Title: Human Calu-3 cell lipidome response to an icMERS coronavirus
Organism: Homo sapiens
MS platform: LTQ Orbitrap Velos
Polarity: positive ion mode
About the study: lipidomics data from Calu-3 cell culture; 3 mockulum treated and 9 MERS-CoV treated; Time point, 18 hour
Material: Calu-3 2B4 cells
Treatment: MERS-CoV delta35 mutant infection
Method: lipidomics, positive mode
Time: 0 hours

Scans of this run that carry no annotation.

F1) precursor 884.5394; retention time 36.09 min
m/z:
797.6791 866.6278 798.8186 841.6611 800.4330 799.7902 825.3283 716.8430 827.3265 783.7499
abundance:
100.00 32.31 22.04 20.91 20.03 18.72 14.51 12.04 11.19 10.82

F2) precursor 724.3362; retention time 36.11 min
m/z:
706.7070 364.3517 707.5825 599.6248 626.6389 661.4731 666.5414 639.1843 705.8019 361.3447
abundance:
100.00 97.96 59.25 46.31 45.84 41.65 40.59 33.82 31.96 28.07

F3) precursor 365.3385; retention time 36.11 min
m/z:
113.0592 365.3352 109.1005 137.1321 123.1163 151.1477 155.1061 95.0849 127.0746 347.3285
abundance:
100.00 87.35 69.14 64.79 62.06 50.59 47.29 41.14 35.57 32.23

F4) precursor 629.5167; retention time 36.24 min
m/z:
517.4988 431.3782 543.5852 518.4664 544.6725 487.5023 475.5485 611.6500 461.4391 476.4384
abundance:
100.00 22.69 19.65 18.12 8.21 6.88 6.66 6.42 4.88 4.02

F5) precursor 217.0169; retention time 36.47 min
m/z:
157.1043 155.0254 199.0425 173.0243 175.9684 157.9626 110.9929 189.1851 114.9347 133.1186
abundance:
100.00 84.86 80.76 59.38 26.10 18.77 10.97 8.56 7.92 7.36

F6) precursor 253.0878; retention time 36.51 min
m/z:
235.2140 211.0645 195.0720 193.0377 196.1770 236.2471 217.0753 138.1158 169.1044 95.0914
abundance:
100.00 59.72 58.59 51.03 25.63 17.60 14.44 9.57 6.76 6.01

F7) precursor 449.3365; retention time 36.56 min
m/z:
431.3666 389.2388 432.3473 393.3548 391.4391 390.6527 363.8869 364.8752 291.1450 348.1902
abundance:
100.00 28.37 16.98 8.40 8.11 7.89 7.15 7.01 6.27 6.19

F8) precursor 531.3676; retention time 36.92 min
m/z:
513.4435 473.4615 487.1746 488.4306 475.2805 512.4885 446.9491 489.3015 471.5460 472.8145
abundance:
100.00 51.76 37.96 31.88 26.50 25.15 18.68 17.71 15.39 15.38

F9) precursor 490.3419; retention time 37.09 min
m/z:
472.4879 473.4045 402.1539 404.7482 455.3608 430.3063 395.3039 432.3794 433.1568 403.4627
abundance:
100.00 56.72 25.76 20.81 19.50 18.40 16.52 14.32 12.50 11.08

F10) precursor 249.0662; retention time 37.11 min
m/z:
231.1180 176.1532 161.0860 207.1166 191.1201 175.0983 150.1329 189.1111 213.1731 165.2080
abundance:
100.00 41.58 35.28 21.31 20.97 20.83 18.85 14.59 14.47 12.90

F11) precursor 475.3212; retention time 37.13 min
m/z:
363.1977 362.1949 419.2604 361.1910 306.1323 307.1348 418.2567 475.3196 305.1297
abundance:
100.00 64.94 31.86 11.38 10.76 9.60 9.51 3.65 2.95

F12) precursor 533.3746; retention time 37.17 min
m/z:
473.4560 515.4185 525.0095 516.3927 474.3011 475.2682 497.4782 451.0773 449.1542 459.2929
abundance:
100.00 76.86 26.86 23.55 22.56 20.63 10.48 6.90 6.43 6.41

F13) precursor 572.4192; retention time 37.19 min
m/z:
100.1115 417.2537 361.1910 473.3162
abundance:
100.00 24.96 14.04 13.61

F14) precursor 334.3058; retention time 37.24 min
m/z:
316.2526 317.2957 320.8611 274.2242 215.1409 201.0552 293.2698 198.2148 288.2986 137.1497
abundance:
100.00 34.91 22.47 11.66 11.04 10.68 9.51 9.14 9.12 8.00

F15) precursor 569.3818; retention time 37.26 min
m/z:
551.5485 513.4988 552.5358 511.3651 509.4088 550.6235 484.9135 483.7458 514.4384 525.5114
abundance:
100.00 65.22 57.45 24.74 21.91 21.65 20.97 18.57 17.19 15.19

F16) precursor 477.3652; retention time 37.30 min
m/z:
459.4351 421.2617 460.3988 417.2859 420.2964 419.2609 431.4506 391.7334 363.4030 433.0066
abundance:
100.00 62.99 54.35 25.66 24.78 23.86 10.50 8.97 7.68 7.60

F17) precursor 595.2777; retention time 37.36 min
m/z:
578.3658 239.1592 322.0729 577.6455 576.8867 535.4174 510.9164 509.8905 539.4349 221.1677
abundance:
100.00 48.68 36.47 33.79 14.69 5.38 4.50 2.89 2.26 2.21

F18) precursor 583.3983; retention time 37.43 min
m/z:
565.5970 522.4743 499.1879 566.5810 564.9081 523.3647 498.2448 525.5996 524.8054 555.5576
abundance:
100.00 95.49 40.99 36.77 34.08 22.70 18.56 18.12 17.36 16.68

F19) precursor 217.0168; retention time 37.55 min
m/z:
157.1006 199.0939 173.1299 155.0878 176.0322 111.0350 175.1057 189.1702 129.0131 85.0695
abundance:
100.00 59.96 53.52 46.26 21.19 14.20 13.75 7.76 4.74 4.04

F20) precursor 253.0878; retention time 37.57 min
m/z:
235.1960 211.0143 194.9860 192.9964 196.1492 59.0611 236.2025 207.1524 137.1628 178.2161
abundance:
100.00 60.89 50.24 48.27 27.71 16.16 14.59 12.00 11.19 9.98

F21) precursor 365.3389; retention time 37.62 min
m/z:
347.3513 281.2002 267.2830 329.2890 211.1278 239.2515 151.1294 319.3448 193.1461 309.3192
abundance:
100.00 29.39 16.59 15.04 14.03 13.60 13.21 12.56 11.73 11.43

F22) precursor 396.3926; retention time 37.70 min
m/z:
378.3340 284.2813 379.2160 310.9941 368.4146 336.3252 311.9900 350.3977 354.2555 109.0573
abundance:
100.00 42.02 39.33 16.53 16.09 13.44 8.65 8.24 7.27 7.15

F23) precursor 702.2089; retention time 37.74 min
m/z:
667.1232 445.0958 371.0226 429.1041 685.5090 355.2352 222.9682 683.6392 364.2527 339.3221
abundance:
100.00 83.94 70.21 55.52 40.19 33.11 31.03 29.57 24.72 23.01

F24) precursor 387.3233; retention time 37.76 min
m/z:
201.0780 369.3012 219.1317 172.9993 202.1558 351.3047 313.2336
abundance:
100.00 14.39 8.49 7.48 4.15 3.26 2.01

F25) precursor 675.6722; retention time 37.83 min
m/z:
184.0724 185.0763 186.0769 166.0533 465.0020 658.0427 149.9545 215.9266 653.4211 140.9511
abundance:
100.00 24.89 11.59 3.20 3.14 3.14 3.08 3.02 2.81 2.63

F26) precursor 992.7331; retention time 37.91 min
m/z:
631.5252 645.5289 291.1787 975.7838 641.4364 649.6292 659.5252 627.4914 921.7695 531.4428
abundance:
100.00 61.43 47.85 47.61 46.68 39.33 38.31 38.26 32.93 32.76

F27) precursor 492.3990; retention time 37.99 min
m/z:
270.2152 271.1827 292.1997
abundance:
100.00 10.22 4.51

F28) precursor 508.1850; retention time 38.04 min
m/z:
459.1855 237.0263 314.3558 491.4536 458.5421 490.5041 311.0807 489.4918
abundance:
100.00 34.72 11.18 8.40 5.64 4.90 4.10 2.94

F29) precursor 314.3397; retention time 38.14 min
m/z:
314.3359 296.2960 297.2692
abundance:
100.00 70.85 12.71

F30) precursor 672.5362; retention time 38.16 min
m/z:
560.4709 475.4348 612.5701 613.5714 501.4680 657.6665 518.4720 476.4383 363.2817 500.5179
abundance:
100.00 55.08 28.88 9.31 8.67 5.88 4.55 4.37 3.57 3.47

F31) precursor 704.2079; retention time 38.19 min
m/z:
183.9823 686.5654 669.1574 685.5389 447.1469 445.1499 687.5425 644.7856 643.8077 668.2509
abundance:
100.00 55.22 25.90 23.07 22.99 19.15 17.13 16.52 15.82 14.70

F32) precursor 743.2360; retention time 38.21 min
m/z:
725.5577 699.3422 700.3988 683.5861 726.4811 684.5092 682.8085 724.6078 184.0643 707.5699
abundance:
100.00 94.26 78.05 69.00 42.52 36.90 27.14 26.13 20.58 20.12

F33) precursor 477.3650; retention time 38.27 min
m/z:
459.4523 460.3621 417.4328 421.3447 419.3483 392.1270 431.5217 433.1812 393.0730 337.2487
abundance:
100.00 37.30 16.37 11.77 10.94 10.66 9.99 6.73 5.53 4.77

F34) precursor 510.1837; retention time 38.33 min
m/z:
461.2100 239.0600 237.0630 492.5050 493.5204 460.4252 238.1087 449.5135 466.2001 450.3707
abundance:
100.00 15.75 12.37 10.39 7.78 7.09 5.26 3.13 2.68 2.44

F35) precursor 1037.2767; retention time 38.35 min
m/z:
952.4684 1019.5982 1020.8669 979.6390 760.6069 975.8839 954.8428 418.9650 341.3764 759.3012
abundance:
100.00 96.53 32.84 24.38 23.77 22.24 19.97 19.08 15.50 14.55

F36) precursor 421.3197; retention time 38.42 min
m/z:
403.3388 277.0925 276.1205 127.0095 127.9903 295.1886 404.3755 275.0721 355.4073 385.4237
abundance:
100.00 75.44 56.01 47.92 47.19 28.05 22.97 21.03 19.64 12.77

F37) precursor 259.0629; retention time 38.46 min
m/z:
259.0639 217.0166 114.9126 156.9601 187.2355 97.9750 122.9395 121.0955
abundance:
100.00 8.55 4.79 3.53 2.23 2.18 2.14 1.87

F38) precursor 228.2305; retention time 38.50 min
m/z:
210.1779 211.1896 128.1143 167.9823 193.1142 185.9663 170.1712 175.1342 192.1816 151.1376
abundance:
100.00 49.98 43.90 42.77 41.63 27.51 23.58 14.87 13.05 11.90

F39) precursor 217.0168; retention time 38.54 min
m/z:
157.1296 199.0663 155.0608 173.0864 175.9802 175.0265 189.1583 111.1028 147.1380 129.1594
abundance:
100.00 85.11 64.45 58.54 19.85 14.78 12.29 9.05 7.17 6.04

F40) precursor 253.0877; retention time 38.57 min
m/z:
235.2339 211.0557 193.0584 195.0295 196.1423 59.0634 217.2610 236.2176 138.1091 168.9046
abundance:
100.00 51.81 41.38 30.54 20.94 14.44 13.10 10.73 10.00 8.28

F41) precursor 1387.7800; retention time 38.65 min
m/z:
1347.5145 1357.2084 366.1686 1365.3032 1328.4045 675.5470 1122.6321 776.7263 522.9467 1241.6245
abundance:
100.00 45.58 38.09 33.81 25.37 21.24 15.76 15.19 14.99 14.67

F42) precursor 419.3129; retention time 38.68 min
m/z:
275.0485 127.0258 293.1156 85.0627 71.0566 148.9361 289.0399 261.0102 140.9897 113.0045
abundance:
100.00 75.05 41.89 26.66 10.12 9.28 7.64 7.23 5.10 4.50

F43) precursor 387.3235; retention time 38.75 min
m/z:
201.0818 369.3687 219.0933 173.0282 202.1337 370.4286 327.2431
abundance:
100.00 25.76 10.73 10.07 4.76 2.67 2.23

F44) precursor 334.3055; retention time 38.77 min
m/z:
316.1971 178.0877 317.0691 151.1253 298.2470 246.2160 312.2890 235.9233 95.0244 248.0982
abundance:
100.00 32.93 31.56 30.29 24.56 20.82 20.01 20.00 19.48 16.29

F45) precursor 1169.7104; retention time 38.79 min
m/z:
1151.7157 814.7899 1127.5388 1152.8790 1085.5648 1107.8422 1126.8676 1069.2112 1111.8165 883.8651
abundance:
100.00 54.45 52.28 47.79 47.50 46.53 46.24 43.27 31.62 30.23

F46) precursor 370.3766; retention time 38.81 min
m/z:
195.0352 116.9674 329.0061 352.3551 268.9489 310.9961 300.3250 128.9524 353.0434 282.3143
abundance:
100.00 10.81 10.45 8.01 7.14 6.99 5.17 4.21 4.15 2.76

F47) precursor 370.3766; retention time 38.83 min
m/z:
352.4071 329.0870 353.3298 195.1042 300.3216 311.1564 312.6857 295.1375 355.0777 310.3187
abundance:
100.00 74.85 44.48 21.23 14.89 11.74 10.67 10.44 10.32 9.06

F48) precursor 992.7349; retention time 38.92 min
m/z:
645.6524 631.4836 907.8123 975.8365 291.2161 649.6155 627.6644 277.2465 273.1887 295.2485
abundance:
100.00 93.65 82.86 81.40 53.17 50.15 39.92 36.82 34.06 32.15

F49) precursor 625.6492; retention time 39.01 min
m/z:
313.3283 314.3313 312.3248
abundance:
100.00 55.91 51.37

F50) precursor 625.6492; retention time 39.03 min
m/z:
313.3198 314.2946 312.3321
abundance:
100.00 55.62 54.44

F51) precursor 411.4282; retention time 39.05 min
m/z:
393.2751 216.9492 351.2798 394.2742 345.3861 100.1219 329.3682 326.9318 402.7578 352.3504
abundance:
100.00 98.24 39.06 31.96 22.29 17.94 16.31 15.75 15.73 13.61

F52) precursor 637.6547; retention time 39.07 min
m/z:
326.3019 312.2775 581.3973 619.5016 629.3438 620.4147
abundance:
100.00 22.19 7.32 6.17 4.13 3.99

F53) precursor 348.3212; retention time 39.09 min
m/z:
331.3775 306.2016 305.3081 288.3033 230.1195 304.0365 314.2406 292.2122 289.1610 207.0200
abundance:
100.00 42.32 41.98 36.21 31.72 30.75 25.42 21.28 17.27 15.60

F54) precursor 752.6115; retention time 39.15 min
m/z:
171.1371 283.2616 227.1996 184.0726 209.1384 738.6810 729.0457 678.7463 269.3080 145.0315
abundance:
100.00 99.85 11.44 11.12 2.73 2.70 2.53 2.51 2.45 2.42

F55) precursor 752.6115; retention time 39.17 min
m/z:
283.2622 441.3472 735.6287 171.0419 734.7433 392.3415 693.5870 667.4305 284.3334 708.8714
abundance:
100.00 69.87 27.56 22.22 10.76 10.02 8.60 7.95 5.89 5.68

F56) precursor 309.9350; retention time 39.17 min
m/z:
109.1003 212.1993 95.0854 275.2740 254.2488 123.1161 226.2158 128.1068 293.2848 206.9541
abundance:
100.00 99.50 83.03 75.70 69.98 69.24 55.97 54.97 54.69 50.62

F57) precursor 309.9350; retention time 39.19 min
m/z:
292.2359 291.3078 226.2504 212.2320 240.2953 275.2861 250.2548 111.0975 170.2114 137.1620
abundance:
100.00 62.70 42.26 34.06 28.91 27.73 27.03 20.29 18.57 18.38

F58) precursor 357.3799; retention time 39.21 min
m/z:
339.4081 340.2755 296.3453 297.1608 272.9776 283.1097 327.1400 298.1353 217.2062 314.2111
abundance:
100.00 24.38 8.84 6.68 6.43 5.48 5.03 4.84 4.50 4.37

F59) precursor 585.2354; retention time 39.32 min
m/z:
568.0651 211.1104 339.9689 566.6367 472.4820
abundance:
100.00 27.91 18.10 8.47 2.77

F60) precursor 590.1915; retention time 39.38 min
m/z:
590.1933 133.0859 291.2336 104.1071 452.5472 482.3733 91.9443 192.1211
abundance:
100.00 8.89 8.31 5.58 5.31 5.11 4.73 4.34
